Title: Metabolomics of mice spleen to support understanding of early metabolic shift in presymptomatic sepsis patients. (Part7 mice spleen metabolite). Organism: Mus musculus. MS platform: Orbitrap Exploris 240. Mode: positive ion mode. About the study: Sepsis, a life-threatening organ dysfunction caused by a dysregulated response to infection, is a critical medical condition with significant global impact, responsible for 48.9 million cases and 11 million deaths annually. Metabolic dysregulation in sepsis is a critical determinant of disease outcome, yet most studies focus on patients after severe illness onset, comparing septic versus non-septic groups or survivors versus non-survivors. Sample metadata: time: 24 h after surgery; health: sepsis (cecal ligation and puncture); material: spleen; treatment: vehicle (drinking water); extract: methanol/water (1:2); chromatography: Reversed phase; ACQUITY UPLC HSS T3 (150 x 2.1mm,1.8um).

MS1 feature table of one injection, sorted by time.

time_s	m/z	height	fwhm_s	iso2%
416	72.082	4.4e5	3	-
416	373.245	4.3e5	6	-
416	374.228	4.1e5	4	-
416	498.804	3.3e5	5	-
416	687.854	3.1e5	3	-
417	613.942	2.0e6	3	-
417	766.674	1.5e6	3	-
417	842.630	1.2e6	3	-
417	613.541	1.1e6	3	-
417	679.345	1.1e6	3	-
417	825.223	1.1e6	3	-
417	842.830	1.0e6	3	-
417	825.423	9.7e5	3	-
417	701.327	9.4e5	3	-
417	842.428	8.9e5	3	-
417	843.031	6.3e5	3	-
417	842.229	5.5e5	3	-
417	340.163	3.8e5	3	-
417	702.190	3.1e5	3	-
417	784.654	2.6e6	3	-
417	608.324	2.4e6	3	-
417	607.722	2.3e6	3	-
417	766.925	2.3e6	3	-
417	613.741	1.7e6	3	-
417	500.910	1.7e6	3	-
417	765.147	1.3e6	3	-
417	365.147	1.1e6	3	-
417	276.181	1.1e6	3	-
417	614.142	1.0e6	3	-
417	608.525	9.7e5	3	-
417	511.619	8.1e5	3	-
417	379.249	7.9e5	3	-
417	788.111	7.3e5	3	-
417	764.897	7.1e5	3	-
417	773.383	6.9e5	2	-
417	614.342	6.1e5	3	-
417	227.175	5.4e5	3	-
417	612.319	4.7e5	3	-
417	628.125	4.3e5	3	-
417	511.452	3.9e5	3	-
